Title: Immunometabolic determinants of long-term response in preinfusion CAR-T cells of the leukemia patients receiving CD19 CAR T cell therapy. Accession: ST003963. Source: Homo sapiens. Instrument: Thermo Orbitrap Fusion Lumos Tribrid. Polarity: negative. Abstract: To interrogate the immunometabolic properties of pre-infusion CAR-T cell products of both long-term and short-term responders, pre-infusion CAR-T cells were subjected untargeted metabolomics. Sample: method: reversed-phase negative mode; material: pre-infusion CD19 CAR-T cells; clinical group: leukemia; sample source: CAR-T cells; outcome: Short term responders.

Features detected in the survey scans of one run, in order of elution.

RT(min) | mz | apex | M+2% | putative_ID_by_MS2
1.83 | 116.9287 | 6.4e6 | - |
1.83 | 205.8390 | 1.4e6 | 95 |
1.83 | 215.8686 | 1.0e6 | 62 |
1.83 | 225.8975 | 8.2e5 | - |
1.83 | 117.9288 | 7.6e5 | - |
1.83 | 125.8733 | 5.0e5 | - |
1.83 | 209.8335 | 4.1e5 | - |
1.84 | 347.0401 | 7.4e6 | 2 | Inosine-5'-monophosphate, C10H13N4O8P [M-H]-
1.84 | 369.0220 | 6.0e5 | - |
1.84 | 202.0899 | 4.8e5 | - |
1.89 | 202.0900 | 3.9e5 | - |
1.94 | 190.9288 | 4.6e5 | - |
1.96 | 235.9262 | 2.5e6 | - |
1.96 | 207.9307 | 1.0e6 | - |
1.96 | 145.9310 | 7.1e5 | - |
1.96 | 112.9859 | 6.3e5 | - |
2.02 | 444.0094 | 5.0e6 | 5 |
2.02 | 293.9625 | 4.9e6 | - |
2.02 | 135.0316 | 2.3e6 | - | C5H3N4O-
2.02 | 465.9914 | 1.2e6 | 5 |
2.02 | 202.0644 | 6.8e5 | - |
2.02 | 496.9212 | 5.3e5 | - |
2.02 | 249.9725 | 4.2e5 | - |
2.02 | 195.0457 | 5.3e7 | 2 |
2.02 | 413.0800 | 1.9e6 | 5 |
2.02 | 114.0279 | 1.4e6 | - |
2.02 | 113.0217 | 1.3e6 | 5 |
2.02 | 294.9703 | 6.1e5 | - |
2.02 | 456.0102 | 5.9e5 | 6 |
2.02 | 112.0154 | 4.2e5 | - |
2.04 | 194.0397 | 1.5e6 | - |
2.04 | 188.9807 | 1.3e6 | - |
2.04 | 134.8951 | 4.4e5 | - |
2.05 | 191.0206 | 3.4e6 | 1 | Citric acid, C6H8O7 [M-H]-
2.05 | 283.9337 | 8.0e5 | - |
2.05 | 203.9656 | 6.3e5 | - |
2.05 | 439.9846 | 6.0e5 | - |
2.06 | 202.0613 | 5.1e5 | - |
2.08 | 202.0900 | 9.6e5 | - |
2.08 | 202.0931 | 5.7e5 | - |
2.08 | 202.0882 | 4.2e5 | - |
2.09 | 202.0579 | 4.2e5 | - |
2.12 | 117.9288 | 6.2e5 | - |
2.12 | 289.9374 | 3.8e5 | - |
2.15 | 197.8089 | 9.4e5 | - |
2.22 | 205.8390 | 9.2e5 | - |
2.22 | 207.8363 | 8.6e5 | 31 |
2.22 | 112.9858 | 5.2e5 | - | C2F3O2-
2.36 | 112.9858 | 5.0e5 | - |
2.37 | 235.9262 | 2.5e6 | - |
2.37 | 207.9307 | 1.0e6 | - |
2.37 | 215.8685 | 8.2e5 | - |
2.37 | 145.9310 | 7.1e5 | - |
2.37 | 225.8974 | 6.4e5 | - |
2.37 | 217.8655 | 5.2e5 | - |
2.40 | 128.0354 | 2.2e6 | 1 | C5H6NO3-
2.51 | 190.9288 | 5.3e5 | - |
2.51 | 112.9857 | 4.9e5 | - |
2.52 | 195.8116 | 7.3e5 | - |
2.52 | 199.8063 | 4.3e5 | - |
2.67 | 265.9668 | 1.1e6 | 2 |
2.69 | 281.8860 | 1.1e6 | 90 |
2.69 | 220.9694 | 9.4e5 | 7 |
2.70 | 121.0442 | 4.7e7 | 1 |
2.70 | 296.0075 | 3.4e6 | - |
2.70 | 265.0780 | 2.6e6 | 2 |
2.70 | 122.0473 | 2.4e6 | - |
2.70 | 245.9093 | 7.9e5 | 62 |
2.70 | 297.0147 | 7.3e5 | 34 |
2.70 | 102.0276 | 4.9e5 | - |
2.70 | 203.9662 | 4.2e5 | - |
2.71 | 116.9287 | 2.0e6 | - |
2.71 | 120.0386 | 7.3e5 | - |
2.71 | 440.0414 | 4.0e5 | 4 |
2.74 | 120.0385 | 7.7e5 | - |
2.77 | 117.0194 | 4.1e5 | - |
2.86 | 235.9262 | 2.0e6 | - |
2.86 | 207.9307 | 8.0e5 | - |
2.86 | 145.9310 | 5.4e5 | - |
2.86 | 225.8975 | 4.7e5 | - |
2.92 | 205.8390 | 4.8e5 | - |
2.93 | 207.8363 | 4.7e5 | - |
3.06 | 215.8685 | 5.7e5 | - |
3.20 | 186.0774 | 1.3e7 | 1 | C8H12NO4-
3.20 | 330.9999 | 1.1e6 | 2 |
3.20 | 254.0648 | 5.6e5 | - | C9H13NNaO6-
3.20 | 286.0023 | 4.1e5 | 10 |
3.21 | 310.9424 | 4.1e5 | 64 |
3.21 | 426.0737 | 3.9e5 | 4 |
3.53 | 611.1450 | 6.5e5 | 11 |
3.93 | 267.0737 | 3.6e6 | 1 |
3.94 | 378.0981 | 4.8e5 | 4 |
4.08 | 190.9288 | 5.2e5 | - |
4.12 | 235.9262 | 1.5e6 | 2 |
4.12 | 207.9307 | 4.7e5 | 8 |
4.12 | 215.8686 | 4.1e5 | - |
4.16 | 145.0509 | 4.1e5 | - | C6H9O4-
4.17 | 550.1519 | 1.6e6 | 6 |
4.17 | 716.2345 | 1.6e6 | 9 |
4.17 | 431.0819 | 1.5e6 | 22 |
4.17 | 596.1574 | 1.5e6 | 6 |
4.17 | 430.0748 | 1.2e6 | - |
4.17 | 386.0851 | 6.8e5 | - |
4.17 | 476.0804 | 5.0e5 | 5 |
4.18 | 165.0754 | 1.9e6 | - |
4.18 | 311.0057 | 7.3e5 | - |
4.18 | 202.0898 | 4.0e5 | - |
4.19 | 112.9858 | 5.6e5 | - | C2F3O2-
4.19 | 202.0644 | 4.4e5 | - |
4.27 | 145.9310 | 3.9e5 | - |
4.28 | 235.9263 | 1.4e6 | - |
4.29 | 207.9307 | 4.9e5 | - |
4.35 | 190.9288 | 4.6e5 | 11 |
4.49 | 151.0705 | 1.7e8 | 1 |
4.49 | 150.0682 | 7.3e6 | - |
4.49 | 106.0776 | 5.5e6 | - |
4.49 | 173.0528 | 4.7e6 | - |
4.49 | 356.0605 | 3.9e6 | - |
4.49 | 347.1129 | 1.0e6 | - |
4.49 | 357.0682 | 8.8e5 | - |
4.49 | 530.1205 | 8.2e5 | 4 |
4.49 | 325.1309 | 8.1e5 | - |
4.49 | 341.0959 | 5.4e5 | - |
4.49 | 202.0901 | 5.0e5 | - |
4.49 | 379.0502 | 4.9e5 | 21 |
4.49 | 219.0582 | 4.7e5 | - |
4.49 | 552.1026 | 4.2e5 | 5 |
4.49 | 202.0931 | 4.2e5 | - |
4.49 | 233.9933 | 3.9e5 | - |
4.50 | 250.9957 | 7.8e5 | 10 |
4.51 | 202.0643 | 6.6e5 | - |
4.51 | 275.9356 | 5.2e5 | - |
4.52 | 295.9932 | 7.1e5 | - |
4.56 | 152.1168 | 4.8e5 | - |
4.57 | 206.1009 | 1.6e6 | - |
4.61 | 112.9857 | 4.9e5 | - |
4.64 | 116.9287 | 9.8e5 | - |
4.64 | 190.9289 | 4.0e5 | - |
4.70 | 166.1327 | 8.8e5 | - |
4.71 | 112.9858 | 5.3e5 | - |
4.73 | 235.9263 | 1.2e6 | - |
4.78 | 116.9287 | 9.2e5 | - |
4.83 | 387.0256 | 4.1e5 | - |
4.96 | 112.9858 | 5.3e5 | - |
5.00 | 116.9287 | 9.2e5 | - |
5.00 | 112.9858 | 5.5e5 | - |
5.12 | 134.0474 | 1.3e6 | - | Adenine, C5H5N5 [M-H]-
5.21 | 116.9287 | 8.3e5 | - |
5.33 | 112.9858 | 5.6e5 | - |
5.41 | 173.0822 | 6.9e5 | - | C8H13O4-
5.49 | 193.0704 | 1.3e6 | - |
5.50 | 116.9287 | 8.0e5 | - |
5.58 | 207.0849 | 4.4e6 | - |
5.67 | 245.0933 | 2.8e6 | 1 |
5.70 | 171.0666 | 6.1e5 | - | C8H11O4-
5.88 | 187.0979 | 1.3e6 | - | C9H15O4-
5.96 | 182.9889 | 9.2e5 | - | C3HF6O2-
5.96 | 112.9858 | 9.1e5 | - | C2F3O2-
6.08 | 227.0928 | 4.1e5 | - | C11H15O5-
6.13 | 116.9287 | 6.8e5 | - |
6.32 | 138.0199 | 6.6e5 | - |
6.32 | 201.1153 | 5.8e5 | - |
6.36 | 112.9858 | 8.4e5 | - | C2F3O2-
6.43 | 134.0474 | 1.3e6 | - | Adenine, C5H5N5 [M-H]-
6.51 | 112.9858 | 8.8e5 | - | C2F3O2-
6.56 | 134.0475 | 1.2e6 | - | Adenine, C5H5N5 [M-H]-
6.66 | 291.0077 | 4.5e5 | - |
6.70 | 112.9858 | 7.4e5 | - |
6.73 | 215.1290 | 6.4e5 | - | C11H19O4-
6.74 | 228.9909 | 5.3e5 | - |
6.76 | 202.0900 | 8.2e5 | - |
6.76 | 202.0931 | 4.1e5 | - |
6.80 | 134.0475 | 1.2e6 | - | C5H5N5 [M-H]-
6.80 | 116.9287 | 7.7e5 | - |
6.80 | 247.0010 | 5.5e5 | - |
6.86 | 242.1765 | 4.7e5 | - | C13H24NO3-
6.91 | 202.0643 | 7.4e5 | - |
6.91 | 202.0900 | 7.3e5 | - |
7.03 | 134.0475 | 6.5e5 | - | Adenine, C5H5N5 [M-H]-
7.03 | 112.9858 | 4.0e5 | - | C2F3O2-
7.05 | 202.0897 | 8.4e5 | - |
7.05 | 202.0931 | 4.7e5 | - |
7.17 | 112.9858 | 5.2e5 | - | C2F3O2-
7.21 | 134.0475 | 8.6e5 | - | Adenine, C5H5N5 [M-H]-
7.22 | 264.9918 | 6.6e5 | - |
7.23 | 202.0900 | 9.4e5 | - |
7.23 | 202.0930 | 8.1e5 | - |
7.23 | 202.0890 | 5.1e5 | - |
7.24 | 296.9981 | 5.1e5 | - |
7.31 | 202.0644 | 7.2e5 | - |
7.38 | 297.1533 | 4.6e5 | - | C16H25O3S-
7.40 | 134.0475 | 1.1e6 | - | Adenine, C5H5N5 [M-H]-
7.41 | 202.0895 | 4.8e5 | - |
7.42 | 202.0579 | 5.7e5 | - |
7.45 | 202.0643 | 1.5e6 | - |
7.45 | 134.0475 | 1.2e6 | - | Adenine, C5H5N5 [M-H]-
7.45 | 240.9909 | 6.6e5 | - |
7.45 | 202.0612 | 6.5e5 | - |
7.45 | 193.0876 | 6.8e5 | - |
7.47 | 202.0578 | 6.5e5 | - |
7.47 | 202.0964 | 5.9e5 | - |
7.50 | 256.9857 | 8.8e5 | - |
7.55 | 253.0470 | 8.0e5 | - |
7.57 | 320.9985 | 4.5e5 | - |
7.58 | 356.9993 | 4.6e5 | - |
7.58 | 355.0205 | 4.3e5 | - |
7.60 | 318.9830 | 3.9e5 | - |
7.63 | 202.0587 | 6.3e5 | - |
7.65 | 314.9891 | 5.4e5 | - |
7.65 | 202.0644 | 1.4e6 | - |
7.68 | 274.9765 | 7.4e5 | - |
7.71 | 387.0270 | 4.1e5 | - |
7.72 | 284.9974 | 4.0e5 | - |
7.74 | 202.0579 | 7.8e5 | - |
7.74 | 305.0037 | 4.8e5 | - |
7.74 | 338.9891 | 4.1e5 | - |
7.77 | 293.1764 | 1.9e6 | - |
7.77 | 236.1058 | 8.2e5 | - |
7.77 | 341.0047 | 6.0e5 | - |
7.77 | 221.1550 | 5.5e5 | - |
7.77 | 257.1763 | 5.3e5 | - |
7.77 | 279.0068 | 4.0e5 | - |
7.77 | 374.9900 | 3.9e5 | - |
7.78 | 300.9921 | 4.1e5 | - |
7.82 | 202.0899 | 1.7e6 | - |
7.82 | 247.0004 | 4.4e5 | - | C8H2F7O-
7.85 | 374.2457 | 1.7e6 | - |
7.85 | 420.2515 | 5.1e5 | - |
7.85 | 296.9975 | 4.2e5 | - |
7.87 | 264.9911 | 5.4e5 | - |
7.89 | 373.0112 | 6.3e5 | - |
7.90 | 202.4753 | 4.1e5 | - |
7.90 | 337.0104 | 3.9e5 | - |
7.93 | 256.0217 | 4.3e5 | - |
7.95 | 298.9436 | 3.3e6 | 4 |
7.95 | 322.9946 | 4.6e5 | - |
7.95 | 419.0334 | 3.9e5 | - |
7.97 | 343.0012 | 3.9e5 | - |
7.99 | 202.4733 | 4.3e5 | - |
8.01 | 239.1293 | 1.5e6 | - | C13H19O4-
8.01 | 195.1399 | 1.1e6 | - |
8.04 | 355.0011 | 4.6e5 | - |
8.06 | 431.1849 | 5.3e5 | - |
8.08 | 201.6826 | 5.2e5 | - |
8.08 | 405.0175 | 5.0e5 | - |
8.08 | 417.0177 | 3.9e5 | - |
8.11 | 202.0581 | 9.7e5 | - |
8.12 | 202.0900 | 2.4e6 | - |
8.12 | 437.0238 | 4.9e5 | - |
8.13 | 433.0121 | 3.9e5 | - |
8.14 | 202.0536 | 4.8e5 | - |
8.15 | 202.0644 | 3.1e6 | - |
8.15 | 194.0831 | 6.8e5 | - | C10H12NO3-
8.16 | 358.9955 | 4.3e5 | - |
8.17 | 202.0612 | 1.7e6 | - |
8.17 | 202.4753 | 5.1e5 | - |
8.24 | 391.0019 | 5.2e5 | - |
8.24 | 423.0083 | 4.8e5 | - |
8.25 | 202.0993 | 7.5e5 | - |
8.25 | 655.1498 | 4.8e5 | - |
8.25 | 202.4721 | 4.8e5 | - |
8.25 | 469.0303 | 4.3e5 | - |
8.25 | 435.0082 | 4.2e5 | - |
8.25 | 399.0081 | 3.8e5 | - |
8.28 | 202.0555 | 7.0e5 | - |
8.29 | 202.0473 | 4.5e5 | - |
8.35 | 311.1693 | 1.2e6 | - | C17H27O3S-
8.35 | 455.0147 | 4.9e5 | - |
8.35 | 201.6819 | 4.3e5 | - |
8.38 | 201.6857 | 6.1e5 | - |
8.39 | 202.0644 | 2.7e6 | - |
8.40 | 202.0963 | 1.2e6 | - |
8.43 | 202.0611 | 1.5e6 | - |
8.46 | 487.0209 | 4.0e5 | - |
8.47 | 202.0900 | 3.4e6 | - |
8.47 | 202.0879 | 2.4e6 | - |
8.47 | 747.5679 | 1.3e6 | - |
8.47 | 826.5625 | 9.6e5 | - |
8.47 | 201.6827 | 8.0e5 | - |
8.47 | 202.4719 | 5.3e5 | - |
8.47 | 687.5459 | 4.2e5 | - |
8.47 | 473.0052 | 4.1e5 | - |
8.47 | 804.5779 | 4.0e5 | - |
8.47 | 449.0056 | 3.8e5 | - |
8.50 | 291.1608 | 4.6e5 | - | C17H23O4-
8.53 | 202.0896 | 2.7e6 | - |
8.56 | 112.9858 | 1.5e6 | - |
8.56 | 202.0931 | 2.0e6 | - |
8.56 | 202.0556 | 1.1e6 | - |
8.57 | 202.0994 | 8.2e5 | - |
8.57 | 178.2927 | 4.2e5 | - |
8.59 | 202.0466 | 4.5e5 | - |
8.63 | 116.9288 | 3.1e6 | - |
8.64 | 201.6828 | 7.6e5 | - |
8.65 | 202.0644 | 3.5e6 | - |
8.65 | 202.0612 | 1.9e6 | - |
8.65 | 202.0580 | 1.7e6 | - |
8.66 | 202.4737 | 5.7e5 | - |
8.68 | 202.1025 | 6.1e5 | - |
8.69 | 239.0677 | 1.7e7 | 1 | C10H11N2O5-
8.72 | 202.0900 | 3.6e6 | - |
8.72 | 202.1058 | 5.2e5 | - |
8.78 | 202.0644 | 2.8e6 | - |
8.78 | 201.6868 | 7.0e5 | - |
8.78 | 202.4741 | 4.8e5 | - |
8.81 | 233.1550 | 4.7e5 | - |
8.83 | 202.0899 | 2.9e6 | - |
8.86 | 202.1026 | 4.4e5 | - |
8.88 | 112.9858 | 1.7e6 | - |
8.90 | 202.0579 | 1.1e6 | - |
8.90 | 202.4749 | 4.7e5 | - |
8.98 | 202.0644 | 1.8e6 | - |
9.01 | 202.0899 | 1.7e6 | - |
9.02 | 202.0993 | 5.5e5 | - |
9.06 | 112.9858 | 1.8e6 | - |
9.06 | 202.0578 | 9.3e5 | - |
9.10 | 202.0899 | 1.6e6 | - |
9.14 | 201.6854 | 5.3e5 | - |
9.16 | 115.9210 | 9.5e5 | - |
9.18 | 202.0931 | 1.5e6 | - |
9.22 | 250.1452 | 2.5e6 | - |
9.28 | 115.9209 | 1.2e6 | - |
9.44 | 115.9209 | 1.4e6 | - |
9.44 | 100.9338 | 1.1e6 | - |
9.46 | 202.0900 | 1.8e6 | - |
9.46 | 202.4745 | 5.4e5 | - |
9.46 | 202.0994 | 5.1e5 | - |
9.54 | 202.0581 | 6.6e5 | - |
9.58 | 115.9209 | 1.9e6 | - |
9.63 | 202.0612 | 1.1e6 | - |
9.78 | 132.9237 | 1.1e6 | - |
9.89 | 132.9237 | 1.0e6 | - |
10.00 | 100.9338 | 1.9e6 | - |
10.11 | 182.9890 | 5.2e6 | - | C3HF6O2-
10.16 | 202.0612 | 1.4e6 | - |
10.16 | 202.0995 | 8.0e5 | - |
10.16 | 202.0549 | 8.0e5 | - |
10.16 | 201.6838 | 5.5e5 | - |
10.16 | 202.0447 | 4.3e5 | - |
10.22 | 132.9237 | 1.7e6 | - |
10.22 | 202.0995 | 4.1e5 | - |
10.23 | 116.9287 | 5.8e6 | - |
10.23 | 144.9237 | 3.6e6 | - |
10.23 | 115.9209 | 3.2e6 | - |
10.23 | 100.9338 | 2.8e6 | - |
10.23 | 117.9289 | 6.8e5 | - |
10.23 | 145.9239 | 4.0e5 | - |
10.23 | 101.9339 | 3.9e5 | - |
10.24 | 593.4107 | 1.2e6 | - |
10.24 | 311.1692 | 9.5e5 | - |
10.26 | 134.8949 | 1.4e6 | - |
10.26 | 136.8920 | 4.5e5 | - |
10.31 | 594.4129 | 5.3e5 | - |
10.31 | 201.6829 | 4.1e5 | - |
10.32 | 202.0899 | 2.1e6 | - |
10.32 | 202.0932 | 1.5e6 | - |
10.32 | 202.0581 | 1.2e6 | - |
10.32 | 202.0962 | 9.4e5 | - |
10.32 | 202.1024 | 6.1e5 | - |
10.32 | 202.0520 | 5.0e5 | - |
10.45 | 202.0612 | 1.2e6 | - |
10.47 | 132.9237 | 1.3e6 | - |
10.50 | 202.0644 | 3.2e6 | - |
10.50 | 112.9858 | 2.6e6 | - |
10.50 | 202.0900 | 2.6e6 | - |
10.50 | 228.9943 | 1.0e6 | - | C4H3F6O4-
10.50 | 202.0963 | 1.0e6 | - |
10.50 | 202.0993 | 8.5e5 | - |
10.50 | 202.4749 | 6.6e5 | - |
10.50 | 202.0550 | 5.7e5 | - |
10.61 | 202.0449 | 4.0e5 | - |
10.65 | 202.0644 | 2.4e6 | - |
10.65 | 202.0991 | 6.3e5 | - |
10.65 | 201.6851 | 4.8e5 | - |
10.65 | 202.4759 | 3.9e5 | - |
10.68 | 132.9237 | 1.2e6 | - |
10.71 | 100.9338 | 1.9e6 | - |
10.71 | 202.0579 | 6.1e5 | - |
10.72 | 132.9237 | 1.3e6 | - |
10.74 | 202.0963 | 7.6e5 | - |
10.74 | 202.0994 | 5.9e5 | - |
10.74 | 248.9736 | 4.7e5 | - |
10.74 | 202.0485 | 4.1e5 | - |
10.86 | 100.9338 | 1.8e6 | - |
10.90 | 202.0900 | 1.9e6 | - |
10.90 | 134.8950 | 1.0e6 | - |
10.90 | 202.0962 | 7.1e5 | - |
10.90 | 201.6833 | 4.6e5 | - |
10.94 | 202.0931 | 1.4e6 | - |
10.94 | 202.0994 | 6.7e5 | - |
11.03 | 202.0550 | 4.0e5 | - |
11.15 | 202.0580 | 5.1e5 | - |
11.20 | 202.1025 | 3.9e5 | - |
11.24 | 132.9237 | 1.1e6 | - |
11.42 | 201.6859 | 4.0e5 | - |
11.56 | 202.4750 | 5.0e5 | - |
11.60 | 117.9289 | 4.9e5 | - |
11.61 | 115.9209 | 2.8e6 | - |
11.61 | 202.0898 | 2.0e6 | - |
11.61 | 132.9237 | 1.3e6 | - |
